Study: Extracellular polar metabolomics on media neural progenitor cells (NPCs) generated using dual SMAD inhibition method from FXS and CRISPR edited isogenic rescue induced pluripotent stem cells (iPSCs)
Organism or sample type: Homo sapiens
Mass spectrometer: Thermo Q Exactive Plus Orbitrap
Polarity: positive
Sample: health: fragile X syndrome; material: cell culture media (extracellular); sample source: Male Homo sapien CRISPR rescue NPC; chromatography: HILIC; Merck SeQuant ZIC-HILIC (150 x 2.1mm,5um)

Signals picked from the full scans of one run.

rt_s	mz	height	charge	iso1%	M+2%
429	141.051	1.4e5	-	-	-
429	185.165	1.2e5	-	-	-
429	452.880	1.1e5	-	-	-
429	88.095	1.0e5	-	-	-
429	157.170	8.3e4	-	-	-
429	82.066	8.2e4	-	-	-
429	155.137	7.4e4	-	-	-
430	89.079	4.8e5	-	-	-
430	97.992	3.6e5	-	-	-
430	167.154	2.9e5	-	-	-
430	142.097	2.7e5	-	-	-
430	188.035	2.7e5	-	-	-
430	162.177	2.3e5	-	-	-
430	162.128	2.1e5	-	-	-
430	114.128	8.4e4	-	-	-
430	144.927	8.1e4	-	-	-
430	175.119	7.4e4	-	-	-
430	215.157	7.2e4	-	-	-
430	223.144	7.1e4	-	-	-
430	122.096	6.6e4	-	-	-
432	210.196	2.3e5	-	-	-
432	147.022	1.6e5	-	-	-
432	416.373	1.5e5	-	-	-
432	314.084	1.1e5	-	-	-
432	196.144	1.1e5	-	-	-
432	144.138	1.0e5	-	-	-
432	239.248	9.3e4	-	-	-
432	230.102	7.3e4	-	-	-
432	206.102	6.5e4	-	-	-
432	97.040	4.9e4	-	-	-
433	165.102	4.4e5	-	-	-
433	187.144	1.5e5	-	-	-
433	120.091	1.4e5	-	-	-
433	184.108	1.4e5	-	-	-
433	150.055	7.0e4	-	-	-
433	148.042	6.8e4	-	-	-
433	209.128	6.7e4	-	-	-
433	142.159	5.1e4	-	-	-
433	119.093	5.0e4	-	-	-
435	163.086	1.4e5	-	-	-
435	173.092	1.2e5	-	-	-
435	168.049	8.4e4	-	-	-
435	116.143	7.5e4	-	-	-
435	173.201	7.4e4	-	-	-
435	128.082	6.5e4	-	-	-
435	72.045	6.4e4	-	-	-
436	340.099	3.3e5	-	-	-
436	149.027	2.9e5	-	-	-
436	247.128	2.2e5	-	-	-
436	167.118	1.7e5	-	-	-
436	428.275	1.6e5	-	-	-
436	274.092	1.4e5	-	-	-
436	210.017	1.1e5	-	-	-
436	174.102	7.5e4	-	-	-
436	136.097	7.4e4	-	-	-
436	177.139	6.2e4	-	-	-
436	117.066	6.0e4	-	-	-
437	292.035	8.5e4	-	-	-
439	284.196	2.0e5	-	-	-
439	175.108	9.9e4	-	-	-
439	213.159	9.0e4	-	-	-
439	94.065	8.7e4	-	-	-
439	277.082	8.6e4	-	-	-
439	182.033	7.9e4	-	-	-
439	339.264	7.0e4	-	-	-
439	203.102	7.0e4	-	-	-
439	163.144	6.9e4	-	-	-
440	144.102	4.0e5	-	-	-
440	161.165	2.3e5	-	-	-
440	137.059	1.9e5	-	-	-
440	118.082	1.7e5	-	-	-
440	212.082	1.7e5	-	-	-
440	192.138	1.3e5	-	-	-
440	105.045	9.3e4	-	-	-
440	112.039	7.9e4	-	-	-
440	150.112	7.1e4	-	-	-
440	383.217	6.9e4	-	-	-
440	259.190	6.8e4	-	-	-
442	239.139	4.8e5	1	14	-
442	150.077	2.7e5	-	-	-
442	118.091	1.6e5	-	-	-
442	103.087	6.4e4	-	-	-
442	400.243	6.2e4	-	-	-
442	169.072	6.0e4	-	-	-
442	164.082	5.9e4	-	-	-
442	161.092	4.2e4	-	-	-
443	118.083	1.1e5	-	-	-
443	172.060	1.1e5	-	-	-
443	333.168	1.1e5	-	-	-
443	235.074	8.1e4	-	-	-
443	220.133	7.1e4	-	-	-
443	183.076	6.7e4	-	-	-
443	177.066	5.4e4	-	-	-
445	194.085	4.7e5	1	13	-
445	284.163	2.4e5	-	-	-
445	213.094	1.7e5	-	-	-
445	189.087	1.6e5	-	-	-
445	297.111	1.1e5	-	-	-
445	328.106	1.0e5	-	-	-
445	142.050	1.0e5	-	-	-
